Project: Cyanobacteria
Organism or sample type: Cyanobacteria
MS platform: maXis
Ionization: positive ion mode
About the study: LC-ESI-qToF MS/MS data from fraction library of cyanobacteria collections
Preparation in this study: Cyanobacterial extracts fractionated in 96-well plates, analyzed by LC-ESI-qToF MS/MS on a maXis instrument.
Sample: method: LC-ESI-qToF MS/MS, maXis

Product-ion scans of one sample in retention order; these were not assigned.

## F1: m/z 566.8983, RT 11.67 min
```
mz 362.926 intens 1000
mz 226.950 intens 825
mz 158.963 intens 750
mz 430.910 intens 519
mz 294.939 intens 396
mz 520.578 intens 298
mz 565.374 intens 252
mz 564.598 intens 241
mz 393.045 intens 169
mz 564.339 intens 166
mz 565.332 intens 143
mz 207.132 intens 140
mz 547.323 intens 140
mz 265.956 intens 138
mz 311.282 intens 138
mz 521.569 intens 138
mz 529.820 intens 138
mz 305.243 intens 135
mz 362.199 intens 135
mz 469.234 intens 135
mz 511.545 intens 135
mz 98.983 intens 132
mz 146.893 intens 129
mz 141.161 intens 126
mz 151.040 intens 126
mz 362.991 intens 123
mz 364.930 intens 123
mz 399.240 intens 123
```

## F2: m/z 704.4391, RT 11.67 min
```
mz 226.951 intens 1000
mz 430.911 intens 881
mz 362.922 intens 593
mz 158.962 intens 500
mz 289.099 intens 405
mz 345.159 intens 400
mz 701.398 intens 276
mz 346.163 intens 273
mz 402.225 intens 256
mz 566.876 intens 246
mz 401.220 intens 235
mz 361.139 intens 193
mz 702.401 intens 172
mz 498.899 intens 168
mz 431.921 intens 157
mz 702.876 intens 153
mz 347.171 intens 151
mz 290.098 intens 140
mz 294.936 intens 140
mz 271.090 intens 138
mz 537.914 intens 115
mz 123.120 intens 110
mz 296.019 intens 110
mz 432.924 intens 110
mz 566.947 intens 106
mz 571.230 intens 106
mz 159.969 intens 100
mz 495.263 intens 98
```

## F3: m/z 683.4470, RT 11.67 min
```
mz 226.949 intens 1000
mz 613.341 intens 845
mz 681.403 intens 718
mz 158.966 intens 664
mz 614.354 intens 664
mz 343.024 intens 527
mz 295.178 intens 509
mz 133.063 intens 491
mz 626.387 intens 491
mz 366.896 intens 464
mz 533.339 intens 464
mz 347.896 intens 445
mz 143.064 intens 427
mz 654.364 intens 418
mz 327.237 intens 409
mz 377.984 intens 409
mz 477.283 intens 409
mz 509.782 intens 409
mz 548.975 intens 409
mz 226.982 intens 400
mz 458.944 intens 400
mz 150.125 intens 391
mz 227.951 intens 391
mz 402.260 intens 382
mz 264.110 intens 373
mz 266.970 intens 373
mz 430.907 intens 373
mz 305.160 intens 364
```

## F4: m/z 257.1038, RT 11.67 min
```
mz 255.183 intens 1000
mz 255.083 intens 707
mz 145.068 intens 646
mz 182.985 intens 622
mz 191.058 intens 622
mz 118.890 intens 586
mz 250.721 intens 573
mz 169.064 intens 512
mz 224.127 intens 500
mz 215.146 intens 476
mz 255.153 intens 476
```

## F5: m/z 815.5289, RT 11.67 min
```
mz 494.556 intens 1000
mz 813.662 intens 976
mz 430.915 intens 952
mz 226.952 intens 892
mz 471.920 intens 747
mz 301.157 intens 651
mz 469.933 intens 651
mz 285.072 intens 639
mz 151.126 intens 627
mz 702.876 intens 615
mz 727.589 intens 615
mz 362.930 intens 603
mz 542.941 intens 603
mz 566.881 intens 590
mz 813.217 intens 579
mz 256.968 intens 566
mz 279.102 intens 566
mz 474.938 intens 555
mz 557.444 intens 555
mz 563.484 intens 555
mz 566.917 intens 555
mz 132.983 intens 542
mz 189.091 intens 530
mz 283.203 intens 530
mz 294.935 intens 530
mz 216.913 intens 518
mz 556.410 intens 518
mz 701.378 intens 518
```

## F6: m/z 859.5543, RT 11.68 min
```
mz 226.948 intens 1000
mz 362.930 intens 436
mz 430.909 intens 302
mz 494.585 intens 298
mz 857.667 intens 284
mz 583.877 intens 267
mz 842.744 intens 240
mz 54.031 intens 231
mz 223.178 intens 218
mz 319.147 intens 218
mz 243.932 intens 213
mz 318.206 intens 213
mz 442.306 intens 213
mz 231.090 intens 209
mz 262.147 intens 209
mz 670.449 intens 209
mz 688.513 intens 209
mz 265.961 intens 204
mz 534.765 intens 204
mz 560.389 intens 204
mz 790.946 intens 204
mz 323.307 intens 200
mz 370.128 intens 200
mz 480.197 intens 200
mz 619.398 intens 200
mz 849.680 intens 200
mz 209.085 intens 195
mz 467.158 intens 195
```

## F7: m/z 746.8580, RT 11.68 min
```
mz 709.380 intens 1000
mz 710.382 intens 326
mz 711.380 intens 148
mz 693.351 intens 60
```

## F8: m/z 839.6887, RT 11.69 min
```
mz 839.678 intens 1000
mz 226.950 intens 833
mz 566.889 intens 379
mz 291.193 intens 305
mz 702.877 intens 258
mz 430.916 intens 247
mz 362.928 intens 211
mz 583.434 intens 171
mz 158.962 intens 159
mz 586.456 intens 146
mz 585.448 intens 143
mz 227.960 intens 138
mz 245.178 intens 129
mz 771.489 intens 126
mz 129.982 intens 124
mz 363.931 intens 123
mz 549.486 intens 118
mz 770.876 intens 115
mz 703.880 intens 113
mz 294.936 intens 109
mz 410.774 intens 105
mz 634.873 intens 94
mz 611.354 intens 93
mz 673.881 intens 90
mz 836.759 intens 90
mz 587.453 intens 88
mz 692.790 intens 82
mz 541.337 intens 79
```

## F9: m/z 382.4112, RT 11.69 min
```
mz 382.406 intens 1000
mz 144.073 intens 96
mz 158.152 intens 83
mz 380.342 intens 78
mz 340.358 intens 65
mz 243.937 intens 62
mz 273.012 intens 57
mz 285.164 intens 53
mz 380.160 intens 53
```

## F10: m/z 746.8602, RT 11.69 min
```
mz 709.384 intens 1000
mz 710.387 intens 318
mz 711.383 intens 125
mz 693.352 intens 40
```

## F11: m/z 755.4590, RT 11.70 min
```
mz 711.384 intens 1000
mz 712.386 intens 749
mz 710.387 intens 528
mz 713.391 intens 185
mz 695.353 intens 80
mz 709.382 intens 41
mz 696.350 intens 41
mz 714.395 intens 37
mz 755.460 intens 36
mz 226.951 intens 36
mz 694.355 intens 31
```

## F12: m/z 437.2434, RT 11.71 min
```
mz 252.866 intens 1000
mz 374.268 intens 915
mz 435.227 intens 813
mz 190.047 intens 779
mz 380.140 intens 779
mz 434.292 intens 763
mz 231.097 intens 746
mz 301.168 intens 729
mz 298.976 intens 695
mz 320.864 intens 678
mz 184.889 intens 661
mz 434.224 intens 661
mz 435.144 intens 661
mz 129.984 intens 644
mz 372.172 intens 644
mz 310.167 intens 627
mz 301.123 intens 610
```

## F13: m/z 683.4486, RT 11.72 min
```
mz 158.963 intens 1000
mz 681.421 intens 748
mz 226.953 intens 661
mz 362.920 intens 598
mz 325.069 intens 543
mz 617.521 intens 527
mz 618.439 intens 512
mz 680.937 intens 465
mz 613.194 intens 401
mz 96.919 intens 394
mz 274.120 intens 394
mz 302.174 intens 370
mz 401.930 intens 370
mz 199.092 intens 362
mz 681.046 intens 362
mz 209.042 intens 354
mz 269.013 intens 354
mz 490.502 intens 354
mz 130.014 intens 338
mz 614.338 intens 331
mz 680.314 intens 331
mz 286.139 intens 323
mz 606.691 intens 323
mz 652.448 intens 323
mz 222.949 intens 315
mz 613.359 intens 315
mz 675.945 intens 315
mz 148.127 intens 307
```

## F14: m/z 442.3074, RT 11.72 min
```
mz 439.501 intens 1000
mz 226.952 intens 691
mz 315.108 intens 691
mz 187.063 intens 574
mz 406.219 intens 511
mz 378.318 intens 489
mz 295.198 intens 457
mz 440.517 intens 457
mz 157.187 intens 447
mz 199.075 intens 447
mz 203.122 intens 447
mz 243.249 intens 447
mz 439.231 intens 447
mz 299.161 intens 436
mz 211.087 intens 426
mz 155.069 intens 415
mz 384.221 intens 415
mz 205.079 intens 404
mz 239.031 intens 404
mz 273.054 intens 404
mz 343.187 intens 404
mz 346.361 intens 404
mz 357.145 intens 404
mz 375.243 intens 404
mz 276.108 intens 383
mz 281.311 intens 383
mz 308.144 intens 383
mz 440.768 intens 383
```

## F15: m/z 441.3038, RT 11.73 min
```
mz 438.503 intens 1000
mz 439.505 intens 450
mz 439.232 intens 260
mz 438.240 intens 238
mz 437.238 intens 174
mz 236.986 intens 106
mz 439.265 intens 105
mz 226.951 intens 98
mz 371.162 intens 87
mz 308.941 intens 79
mz 268.293 intens 78
mz 118.100 intens 72
mz 171.813 intens 71
mz 352.201 intens 71
mz 235.169 intens 68
mz 307.229 intens 68
mz 439.771 intens 68
mz 322.867 intens 61
mz 317.085 intens 60
mz 353.787 intens 60
mz 337.250 intens 57
mz 366.027 intens 57
mz 243.290 intens 56
mz 303.036 intens 56
mz 384.326 intens 56
mz 386.241 intens 56
mz 400.252 intens 56
mz 305.143 intens 54
```

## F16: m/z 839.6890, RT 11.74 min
```
mz 226.951 intens 1000
mz 291.192 intens 375
mz 585.447 intens 330
mz 566.888 intens 289
mz 158.962 intens 279
mz 362.927 intens 269
mz 634.878 intens 252
mz 292.200 intens 177
mz 702.865 intens 152
mz 294.938 intens 131
mz 430.909 intens 130
mz 584.439 intens 122
mz 469.930 intens 109
mz 528.905 intens 103
mz 616.456 intens 91
mz 770.850 intens 90
mz 837.740 intens 89
mz 224.888 intens 87
mz 771.867 intens 84
mz 247.204 intens 81
mz 312.301 intens 77
mz 169.085 intens 75
mz 390.257 intens 74
mz 363.689 intens 72
mz 537.924 intens 72
mz 125.098 intens 71
mz 332.224 intens 71
mz 538.602 intens 71
```

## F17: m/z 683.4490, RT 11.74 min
```
mz 613.339 intens 1000
mz 681.412 intens 919
mz 226.954 intens 735
mz 129.991 intens 643
mz 252.164 intens 643
mz 615.339 intens 602
mz 257.106 intens 561
mz 141.050 intens 510
mz 329.091 intens 500
mz 412.925 intens 500
mz 641.034 intens 500
mz 447.892 intens 490
mz 540.271 intens 490
mz 243.936 intens 459
mz 311.289 intens 459
mz 147.111 intens 449
mz 254.886 intens 449
mz 333.940 intens 449
mz 640.913 intens 439
mz 313.209 intens 429
mz 638.703 intens 418
mz 281.929 intens 408
mz 481.179 intens 408
mz 665.455 intens 408
mz 494.570 intens 398
mz 619.399 intens 398
mz 56.992 intens 388
mz 209.149 intens 388
```

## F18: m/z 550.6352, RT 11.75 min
```
mz 550.628 intens 1000
mz 481.261 intens 428
mz 548.576 intens 408
mz 508.546 intens 398
mz 226.950 intens 361
mz 482.270 intens 251
mz 509.543 intens 197
mz 122.091 intens 181
mz 132.106 intens 167
mz 310.315 intens 167
mz 532.527 intens 154
mz 304.962 intens 151
mz 467.164 intens 147
mz 492.554 intens 147
mz 122.067 intens 144
mz 209.045 intens 144
mz 419.214 intens 144
mz 268.296 intens 141
mz 298.318 intens 141
mz 513.506 intens 141
mz 548.394 intens 141
mz 311.929 intens 137
mz 216.099 intens 134
mz 266.278 intens 134
mz 337.123 intens 134
mz 416.041 intens 134
mz 239.178 intens 130
mz 257.269 intens 130
```

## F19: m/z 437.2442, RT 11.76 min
```
mz 184.883 intens 1000
mz 165.013 intens 812
mz 171.060 intens 734
mz 435.227 intens 734
mz 242.279 intens 719
mz 270.274 intens 703
mz 300.974 intens 687
mz 325.034 intens 656
mz 357.076 intens 656
mz 435.393 intens 656
mz 301.169 intens 625
mz 149.016 intens 609
mz 354.138 intens 609
mz 201.042 intens 593
mz 372.167 intens 578
mz 252.875 intens 531
mz 434.294 intens 500
```

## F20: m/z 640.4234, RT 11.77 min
```
mz 226.952 intens 1000
mz 401.934 intens 989
mz 571.329 intens 885
mz 265.962 intens 828
mz 553.299 intens 759
mz 177.107 intens 690
mz 122.094 intens 621
mz 242.929 intens 621
mz 136.112 intens 586
mz 569.309 intens 586
mz 108.082 intens 563
mz 607.365 intens 563
mz 329.242 intens 552
mz 139.074 intens 540
mz 264.281 intens 540
mz 591.289 intens 540
mz 636.414 intens 540
mz 554.870 intens 529
mz 637.424 intens 517
mz 255.127 intens 506
mz 301.173 intens 506
mz 314.182 intens 506
mz 430.905 intens 506
mz 169.082 intens 494
mz 301.903 intens 494
mz 311.290 intens 494
mz 405.123 intens 494
mz 187.011 intens 483
```

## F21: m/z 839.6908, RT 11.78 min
```
mz 226.949 intens 1000
mz 430.912 intens 447
mz 702.867 intens 297
mz 362.928 intens 291
mz 566.886 intens 280
mz 291.192 intens 210
mz 583.432 intens 208
mz 585.446 intens 166
mz 634.876 intens 152
mz 292.193 intens 114
mz 771.489 intens 113
mz 158.962 intens 108
mz 498.900 intens 106
mz 703.857 intens 101
mz 469.921 intens 91
mz 837.550 intens 78
mz 704.867 intens 77
mz 773.496 intens 76
mz 265.960 intens 75
mz 770.848 intens 74
mz 571.477 intens 72
mz 227.955 intens 71
mz 584.441 intens 71
mz 294.936 intens 70
mz 549.482 intens 64
mz 836.567 intens 61
mz 165.015 intens 59
mz 586.454 intens 59
```

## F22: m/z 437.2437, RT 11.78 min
```
mz 301.174 intens 1000
mz 434.281 intens 791
mz 183.109 intens 573
mz 368.976 intens 491
mz 127.107 intens 473
mz 181.154 intens 436
mz 325.127 intens 436
mz 395.281 intens 427
mz 135.006 intens 418
mz 327.395 intens 409
mz 367.189 intens 400
mz 320.860 intens 391
mz 371.159 intens 391
mz 435.195 intens 391
mz 191.994 intens 382
mz 239.285 intens 373
mz 242.281 intens 373
mz 435.286 intens 373
mz 215.049 intens 364
mz 186.883 intens 355
mz 232.973 intens 355
mz 300.960 intens 355
mz 214.213 intens 346
mz 252.862 intens 346
mz 315.117 intens 346
mz 390.267 intens 346
mz 420.424 intens 327
mz 302.949 intens 318
```

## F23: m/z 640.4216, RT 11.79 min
```
mz 108.081 intens 1000
mz 265.960 intens 560
mz 283.264 intens 552
mz 638.394 intens 480
mz 166.088 intens 440
mz 232.981 intens 432
mz 570.312 intens 424
mz 307.200 intens 416
mz 571.372 intens 400
mz 137.107 intens 392
mz 122.095 intens 384
mz 376.218 intens 384
mz 160.970 intens 376
mz 520.578 intens 376
mz 637.460 intens 368
mz 479.551 intens 360
mz 226.947 intens 352
mz 316.270 intens 352
mz 401.949 intens 352
mz 194.956 intens 344
mz 198.968 intens 344
mz 637.390 intens 344
mz 284.259 intens 336
mz 430.915 intens 336
mz 227.132 intens 328
mz 174.926 intens 320
mz 263.977 intens 320
mz 386.834 intens 320
```

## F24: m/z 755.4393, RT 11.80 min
```
mz 711.379 intens 1000
mz 712.381 intens 465
mz 710.383 intens 329
mz 713.385 intens 149
mz 695.347 intens 52
mz 694.354 intens 37
mz 696.349 intens 36
```

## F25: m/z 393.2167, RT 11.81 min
```
mz 284.292 intens 1000
mz 158.959 intens 580
mz 352.043 intens 420
mz 226.953 intens 414
mz 305.149 intens 278
mz 391.192 intens 272
mz 190.082 intens 265
mz 70.916 intens 259
mz 353.060 intens 241
mz 323.224 intens 235
mz 310.962 intens 228
mz 337.308 intens 228
mz 325.063 intens 185
```

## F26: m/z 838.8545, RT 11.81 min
```
mz 226.951 intens 1000
mz 585.450 intens 419
mz 702.857 intens 283
mz 291.190 intens 282
mz 634.874 intens 252
mz 158.965 intens 230
mz 566.889 intens 213
mz 583.432 intens 151
mz 498.894 intens 126
mz 567.898 intens 117
mz 586.447 intens 101
mz 256.974 intens 91
mz 129.987 intens 85
mz 566.724 intens 85
mz 636.881 intens 85
mz 770.858 intens 85
mz 325.059 intens 82
mz 586.250 intens 82
mz 771.488 intens 79
mz 409.381 intens 77
mz 296.941 intens 76
mz 598.393 intens 76
mz 442.867 intens 74
mz 835.477 intens 74
mz 297.071 intens 72
mz 307.260 intens 72
mz 572.471 intens 72
mz 341.212 intens 71
```

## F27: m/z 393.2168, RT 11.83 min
```
mz 158.962 intens 1000
mz 391.188 intens 851
mz 362.179 intens 644
mz 330.981 intens 540
mz 219.099 intens 506
mz 369.232 intens 494
mz 341.175 intens 471
mz 379.235 intens 471
mz 359.204 intens 460
mz 256.958 intens 448
mz 226.944 intens 437
mz 391.283 intens 437
mz 218.148 intens 425
mz 353.015 intens 425
mz 254.111 intens 414
mz 271.086 intens 414
mz 284.291 intens 379
```

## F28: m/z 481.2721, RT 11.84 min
```
mz 441.294 intens 1000
mz 479.267 intens 672
mz 442.294 intens 565
mz 98.987 intens 473
mz 479.417 intens 412
mz 466.044 intens 389
mz 107.960 intens 374
mz 209.044 intens 374
mz 411.219 intens 374
mz 251.197 intens 366
mz 175.957 intens 359
mz 213.072 intens 344
mz 254.136 intens 336
mz 478.779 intens 336
mz 209.119 intens 328
mz 417.137 intens 313
mz 303.139 intens 298
mz 447.061 intens 298
mz 321.848 intens 282
mz 331.167 intens 282
mz 438.462 intens 282
mz 439.464 intens 275
mz 276.166 intens 267
mz 479.335 intens 267
mz 443.309 intens 244
mz 478.239 intens 244
```

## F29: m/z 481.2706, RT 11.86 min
```
mz 441.298 intens 1000
mz 438.482 intens 461
mz 478.487 intens 444
mz 438.452 intens 350
mz 442.294 intens 350
mz 446.283 intens 317
mz 478.520 intens 317
mz 159.961 intens 311
mz 183.982 intens 311
mz 362.990 intens 311
mz 478.779 intens 305
mz 478.405 intens 300
mz 474.282 intens 278
mz 444.296 intens 261
mz 227.951 intens 250
mz 280.153 intens 250
mz 349.173 intens 239
mz 158.963 intens 228
mz 231.084 intens 228
mz 479.170 intens 228
mz 479.258 intens 228
mz 467.248 intens 222
mz 479.342 intens 222
mz 150.124 intens 206
mz 189.076 intens 206
mz 265.959 intens 206
mz 435.384 intens 200
mz 478.239 intens 200
```

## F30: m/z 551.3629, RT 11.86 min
```
mz 508.539 intens 1000
mz 509.544 intens 380
mz 510.559 intens 191
mz 481.262 intens 171
mz 549.373 intens 160
mz 482.259 intens 142
mz 548.606 intens 142
mz 493.555 intens 135
mz 483.257 intens 129
mz 548.568 intens 118
mz 205.075 intens 115
mz 158.962 intens 102
mz 549.320 intens 95
mz 298.334 intens 91
mz 484.265 intens 91
mz 287.145 intens 89
mz 305.156 intens 87
mz 186.078 intens 85
mz 397.111 intens 84
mz 514.298 intens 84
mz 243.118 intens 80
mz 284.282 intens 80
mz 427.307 intens 80
mz 435.476 intens 80
mz 169.084 intens 78
mz 468.130 intens 78
mz 471.210 intens 78
mz 282.283 intens 76
```

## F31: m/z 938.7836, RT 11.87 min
```
mz 226.949 intens 1000
mz 634.895 intens 307
mz 362.926 intens 226
mz 158.965 intens 194
mz 430.921 intens 180
mz 498.904 intens 150
mz 702.868 intens 127
mz 159.969 intens 105
mz 524.618 intens 103
mz 122.093 intens 101
mz 448.982 intens 101
mz 329.241 intens 97
mz 256.960 intens 95
mz 532.259 intens 95
mz 605.468 intens 95
mz 630.937 intens 95
mz 838.824 intens 93
mz 336.928 intens 91
mz 393.900 intens 91
mz 488.800 intens 91
mz 569.883 intens 91
mz 276.120 intens 89
mz 159.079 intens 87
mz 227.950 intens 87
mz 507.142 intens 87
mz 529.008 intens 87
mz 294.937 intens 85
mz 266.765 intens 83
```

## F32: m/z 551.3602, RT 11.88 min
```
mz 508.545 intens 1000
mz 551.355 intens 678
mz 509.547 intens 372
mz 482.265 intens 197
mz 481.261 intens 168
mz 510.561 intens 134
mz 464.521 intens 86
mz 549.300 intens 78
mz 549.348 intens 72
mz 514.259 intens 70
mz 535.562 intens 69
mz 479.266 intens 62
mz 534.550 intens 62
mz 221.158 intens 54
mz 298.363 intens 54
mz 485.792 intens 54
mz 504.239 intens 54
mz 156.077 intens 53
mz 272.156 intens 53
mz 503.261 intens 53
mz 145.957 intens 49
mz 393.215 intens 49
mz 465.543 intens 49
mz 158.964 intens 48
mz 343.138 intens 48
mz 414.257 intens 48
mz 459.281 intens 48
mz 108.076 intens 47
```

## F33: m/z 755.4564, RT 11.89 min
```
mz 711.382 intens 1000
mz 712.384 intens 626
mz 710.382 intens 333
mz 713.385 intens 180
mz 695.348 intens 69
mz 694.356 intens 53
mz 714.384 intens 52
mz 226.954 intens 36
mz 751.403 intens 36
mz 655.302 intens 35
mz 696.353 intens 34
mz 755.462 intens 33
mz 430.914 intens 31
```

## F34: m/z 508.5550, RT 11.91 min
```
mz 256.263 intens 1000
mz 284.296 intens 545
mz 285.299 intens 179
mz 257.265 intens 152
mz 226.950 intens 148
mz 226.989 intens 142
mz 326.343 intens 142
mz 441.297 intens 142
mz 171.066 intens 136
mz 129.992 intens 128
mz 505.326 intens 116
mz 309.099 intens 112
mz 452.361 intens 110
mz 102.083 intens 106
mz 422.452 intens 106
mz 437.295 intens 106
mz 475.291 intens 106
mz 188.102 intens 104
mz 340.361 intens 102
mz 353.088 intens 100
mz 156.070 intens 93
mz 301.981 intens 93
mz 506.578 intens 93
mz 158.970 intens 91
mz 459.231 intens 91
mz 493.553 intens 91
mz 394.172 intens 89
mz 149.020 intens 87
```

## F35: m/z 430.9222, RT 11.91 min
```
mz 226.951 intens 1000
mz 158.963 intens 154
mz 429.311 intens 141
mz 429.173 intens 111
mz 90.976 intens 107
mz 294.939 intens 86
mz 165.095 intens 72
mz 227.953 intens 67
mz 391.288 intens 65
mz 265.972 intens 63
mz 392.048 intens 63
mz 312.277 intens 59
mz 312.316 intens 58
mz 428.368 intens 56
mz 209.074 intens 54
mz 415.251 intens 54
mz 429.277 intens 54
mz 133.080 intens 52
mz 170.980 intens 52
mz 411.169 intens 52
mz 327.213 intens 50
mz 362.936 intens 48
mz 184.878 intens 47
mz 429.361 intens 47
mz 228.959 intens 46
mz 428.295 intens 43
mz 428.727 intens 35
```

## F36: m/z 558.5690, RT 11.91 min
```
mz 226.950 intens 1000
mz 556.886 intens 727
mz 420.883 intens 705
mz 285.816 intens 602
mz 162.936 intens 580
mz 132.069 intens 557
mz 396.415 intens 557
mz 555.835 intens 546
mz 370.152 intens 534
mz 521.576 intens 534
mz 485.306 intens 523
mz 515.367 intens 523
mz 305.262 intens 500
mz 354.896 intens 500
mz 358.995 intens 500
mz 388.941 intens 500
mz 516.505 intens 500
mz 556.604 intens 489
mz 527.054 intens 477
mz 122.095 intens 466
mz 270.976 intens 466
mz 493.231 intens 455
mz 216.923 intens 443
mz 456.208 intens 443
mz 487.356 intens 443
mz 361.310 intens 432
mz 425.896 intens 432
mz 284.915 intens 421
```

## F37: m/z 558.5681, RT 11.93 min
```
mz 558.561 intens 1000
mz 510.560 intens 138
mz 516.508 intens 100
mz 556.443 intens 77
mz 256.960 intens 76
mz 307.164 intens 74
mz 159.123 intens 71
mz 376.127 intens 71
mz 511.543 intens 71
mz 518.300 intens 71
mz 171.058 intens 70
mz 373.222 intens 70
mz 425.904 intens 70
mz 226.948 intens 68
mz 287.120 intens 68
mz 199.106 intens 67
mz 340.983 intens 67
mz 423.079 intens 67
mz 488.271 intens 67
mz 514.573 intens 67
mz 469.309 intens 65
mz 129.982 intens 64
mz 556.578 intens 61
mz 208.982 intens 60
mz 490.133 intens 60
mz 272.259 intens 58
mz 319.135 intens 58
mz 394.215 intens 58
```

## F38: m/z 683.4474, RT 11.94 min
```
mz 207.034 intens 1000
mz 613.349 intens 944
mz 429.092 intens 860
mz 150.127 intens 524
mz 614.345 intens 489
mz 430.910 intens 475
mz 681.339 intens 433
mz 324.996 intens 413
mz 652.398 intens 392
mz 135.085 intens 378
mz 361.125 intens 378
mz 265.961 intens 371
mz 269.305 intens 363
mz 166.071 intens 356
mz 447.916 intens 356
mz 467.909 intens 356
mz 465.218 intens 350
mz 320.861 intens 343
mz 303.131 intens 336
mz 483.296 intens 329
mz 227.124 intens 322
mz 359.024 intens 322
mz 148.110 intens 315
mz 223.066 intens 315
mz 296.099 intens 315
mz 301.183 intens 315
mz 380.937 intens 315
mz 184.105 intens 301
```

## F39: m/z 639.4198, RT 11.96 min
```
mz 639.411 intens 1000
mz 569.318 intens 154
mz 226.948 intens 135
mz 635.389 intens 88
mz 136.110 intens 87
mz 265.965 intens 85
mz 302.217 intens 76
mz 637.380 intens 62
mz 243.123 intens 61
mz 296.946 intens 61
mz 108.081 intens 60
mz 131.165 intens 60
mz 199.087 intens 60
mz 475.279 intens 60
mz 570.316 intens 59
mz 232.990 intens 57
mz 431.921 intens 57
mz 223.134 intens 55
mz 469.935 intens 54
mz 302.175 intens 53
mz 607.394 intens 53
mz 227.950 intens 52
mz 261.134 intens 52
mz 553.468 intens 52
mz 259.122 intens 51
mz 417.237 intens 51
mz 134.094 intens 50
mz 314.303 intens 50
```

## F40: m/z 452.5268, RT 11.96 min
```
mz 413.266 intens 1000
mz 411.294 intens 707
mz 174.081 intens 647
mz 408.401 intens 610
mz 450.257 intens 585
mz 242.286 intens 561
mz 355.156 intens 561
mz 302.172 intens 549
mz 383.201 intens 537
mz 215.249 intens 512
mz 410.431 intens 512
mz 226.246 intens 488
mz 256.297 intens 488
mz 379.140 intens 488
mz 393.216 intens 488
mz 413.198 intens 488
mz 450.412 intens 488
mz 184.889 intens 476
mz 223.111 intens 476
mz 181.115 intens 451
mz 198.893 intens 451
mz 256.973 intens 451
mz 386.250 intens 451
mz 226.953 intens 439
mz 325.032 intens 439
mz 393.734 intens 427
```

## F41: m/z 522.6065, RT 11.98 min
```
mz 270.309 intens 1000
mz 520.574 intens 834
mz 320.862 intens 706
mz 519.555 intens 507
mz 455.306 intens 436
mz 388.846 intens 384
mz 304.986 intens 332
mz 206.165 intens 256
mz 409.196 intens 256
mz 519.360 intens 256
mz 519.823 intens 242
mz 330.849 intens 237
mz 520.503 intens 237
mz 108.086 intens 232
mz 282.266 intens 232
mz 284.300 intens 232
mz 426.683 intens 232
mz 226.956 intens 227
mz 520.410 intens 227
```

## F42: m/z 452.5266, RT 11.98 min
```
mz 181.135 intens 1000
mz 199.114 intens 841
mz 249.927 intens 810
mz 313.342 intens 778
mz 226.945 intens 762
mz 371.354 intens 730
mz 137.030 intens 651
mz 322.337 intens 635
mz 251.033 intens 619
mz 349.159 intens 619
mz 226.257 intens 603
mz 228.276 intens 603
mz 317.907 intens 587
mz 339.109 intens 587
mz 366.175 intens 571
mz 423.265 intens 555
```

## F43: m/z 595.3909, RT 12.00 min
```
mz 226.997 intens 1000
mz 553.568 intens 792
mz 555.562 intens 635
mz 554.559 intens 461
mz 525.397 intens 422
mz 158.994 intens 352
mz 363.001 intens 352
mz 294.997 intens 301
mz 558.667 intens 280
mz 530.635 intens 259
mz 592.739 intens 250
mz 524.933 intens 229
mz 556.557 intens 226
mz 527.394 intens 202
mz 320.932 intens 199
mz 461.144 intens 193
mz 492.655 intens 187
mz 431.018 intens 172
mz 490.999 intens 166
mz 512.421 intens 166
mz 576.716 intens 166
mz 593.743 intens 160
mz 253.203 intens 157
mz 537.665 intens 157
mz 215.135 intens 154
mz 461.944 intens 154
mz 469.439 intens 154
mz 593.481 intens 154
```

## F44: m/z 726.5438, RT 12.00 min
```
mz 685.574 intens 1000
mz 681.611 intens 682
mz 119.105 intens 436
mz 686.580 intens 423
mz 226.997 intens 414
mz 687.590 intens 350
mz 266.012 intens 314
mz 547.497 intens 304
mz 108.104 intens 295
mz 379.012 intens 277
mz 200.996 intens 264
mz 243.983 intens 236
mz 724.735 intens 232
mz 482.349 intens 227
mz 592.952 intens 227
mz 362.995 intens 218
mz 455.855 intens 214
mz 494.671 intens 214
mz 682.611 intens 214
mz 723.586 intens 214
mz 267.032 intens 209
mz 657.484 intens 209
mz 259.164 intens 205
mz 271.032 intens 205
mz 655.493 intens 205
mz 694.104 intens 205
mz 198.011 intens 200
mz 235.202 intens 200
```

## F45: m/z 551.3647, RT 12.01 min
```
mz 481.369 intens 1000
mz 482.355 intens 790
mz 385.198 intens 442
mz 284.349 intens 377
mz 148.031 intens 369
mz 243.169 intens 362
mz 534.664 intens 362
mz 548.492 intens 362
mz 483.378 intens 355
mz 503.349 intens 355
mz 150.155 intens 348
mz 259.161 intens 348
mz 320.962 intens 348
mz 363.001 intens 348
mz 135.149 intens 333
mz 549.367 intens 326
mz 551.356 intens 326
mz 281.165 intens 319
mz 227.005 intens 311
mz 438.501 intens 311
mz 508.567 intens 311
mz 548.703 intens 304
mz 216.138 intens 297
mz 256.319 intens 290
mz 459.999 intens 290
mz 508.823 intens 290
mz 514.925 intens 290
mz 319.324 intens 282
```

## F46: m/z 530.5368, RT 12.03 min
```
mz 226.996 intens 1000
mz 158.996 intens 359
mz 353.254 intens 203
mz 295.001 intens 196
mz 528.619 intens 183
mz 431.002 intens 176
mz 528.767 intens 176
mz 227.035 intens 173
mz 527.581 intens 163
mz 528.420 intens 160
mz 463.028 intens 156
mz 223.135 intens 153
mz 474.435 intens 153
mz 137.038 intens 150
mz 332.236 intens 150
mz 140.171 intens 143
mz 276.175 intens 140
mz 363.078 intens 140
mz 528.659 intens 140
mz 363.235 intens 136
mz 223.073 intens 133
mz 461.290 intens 133
mz 325.091 intens 130
mz 528.536 intens 130
mz 216.970 intens 126
mz 526.934 intens 126
mz 326.748 intens 123
```

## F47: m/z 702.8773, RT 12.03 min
```
mz 226.997 intens 1000
mz 431.001 intens 846
mz 362.997 intens 508
mz 158.995 intens 296
mz 499.001 intens 261
mz 567.006 intens 194
mz 227.995 intens 126
mz 635.006 intens 119
mz 432.016 intens 118
mz 266.021 intens 113
mz 621.050 intens 109
mz 252.928 intens 98
mz 521.324 intens 93
mz 254.120 intens 87
mz 386.004 intens 87
mz 530.082 intens 87
mz 294.883 intens 80
mz 465.318 intens 80
mz 569.434 intens 80
mz 636.003 intens 80
mz 686.262 intens 80
mz 267.189 intens 77
mz 315.102 intens 77
mz 699.655 intens 77
mz 189.933 intens 75
mz 508.653 intens 75
mz 286.134 intens 74
mz 336.995 intens 74
```

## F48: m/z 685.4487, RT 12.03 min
```
mz 683.575 intens 1000
mz 226.994 intens 228
mz 151.158 intens 149
mz 363.007 intens 143
mz 681.566 intens 132
mz 614.458 intens 121
mz 683.492 intens 112
mz 464.369 intens 110
mz 665.588 intens 99
mz 435.290 intens 97
mz 343.081 intens 94
mz 285.074 intens 92
mz 561.586 intens 92
mz 221.136 intens 88
mz 216.964 intens 85
mz 431.184 intens 85
mz 683.126 intens 85
mz 597.460 intens 83
mz 677.011 intens 83
mz 495.370 intens 81
mz 616.495 intens 81
mz 178.155 intens 79
mz 402.025 intens 79
mz 517.441 intens 79
mz 619.637 intens 79
mz 150.160 intens 77
mz 176.176 intens 77
mz 440.312 intens 77
```

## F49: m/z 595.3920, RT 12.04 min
```
mz 553.566 intens 1000
mz 226.996 intens 884
mz 554.570 intens 772
mz 555.564 intens 652
mz 556.569 intens 567
mz 525.403 intens 487
mz 158.994 intens 402
mz 593.548 intens 384
mz 526.403 intens 344
mz 593.454 intens 335
mz 133.034 intens 290
mz 593.488 intens 268
mz 529.454 intens 254
mz 463.362 intens 241
mz 592.754 intens 241
mz 295.000 intens 237
mz 488.252 intens 223
mz 217.149 intens 219
mz 549.579 intens 219
mz 558.656 intens 219
mz 262.163 intens 214
mz 311.354 intens 214
mz 184.927 intens 210
mz 259.174 intens 210
mz 363.029 intens 210
mz 375.270 intens 210
mz 320.941 intens 205
mz 593.722 intens 205
```

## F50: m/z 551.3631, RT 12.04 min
```
mz 509.655 intens 1000
mz 510.655 intens 385
mz 226.997 intens 330
mz 549.617 intens 235
mz 256.316 intens 233
mz 482.369 intens 190
mz 345.086 intens 176
mz 548.682 intens 173
mz 481.372 intens 162
mz 284.357 intens 157
mz 257.121 intens 145
mz 511.702 intens 143
mz 326.766 intens 140
mz 509.382 intens 140
mz 136.144 intens 131
mz 173.122 intens 131
mz 199.141 intens 131
mz 237.209 intens 128
mz 184.919 intens 124
mz 151.067 intens 121
mz 509.236 intens 121
mz 341.405 intens 119
mz 485.467 intens 116
mz 329.311 intens 114
mz 535.002 intens 114
mz 549.467 intens 114
mz 309.190 intens 112
mz 469.300 intens 109
```

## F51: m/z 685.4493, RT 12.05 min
```
mz 683.604 intens 1000
mz 227.004 intens 130
mz 681.620 intens 77
mz 496.389 intens 62
mz 363.021 intens 60
mz 218.150 intens 59
mz 159.004 intens 58
mz 496.173 intens 56
mz 150.158 intens 55
mz 585.457 intens 52
mz 177.014 intens 49
mz 165.131 intens 45
mz 413.352 intens 44
mz 613.499 intens 44
mz 664.616 intens 44
mz 141.826 intens 43
mz 497.410 intens 43
mz 601.435 intens 43
mz 56.050 intens 42
mz 377.727 intens 42
mz 196.049 intens 41
mz 217.167 intens 41
mz 382.002 intens 41
mz 440.915 intens 41
mz 480.007 intens 41
mz 641.127 intens 41
mz 667.003 intens 41
mz 683.841 intens 41
```
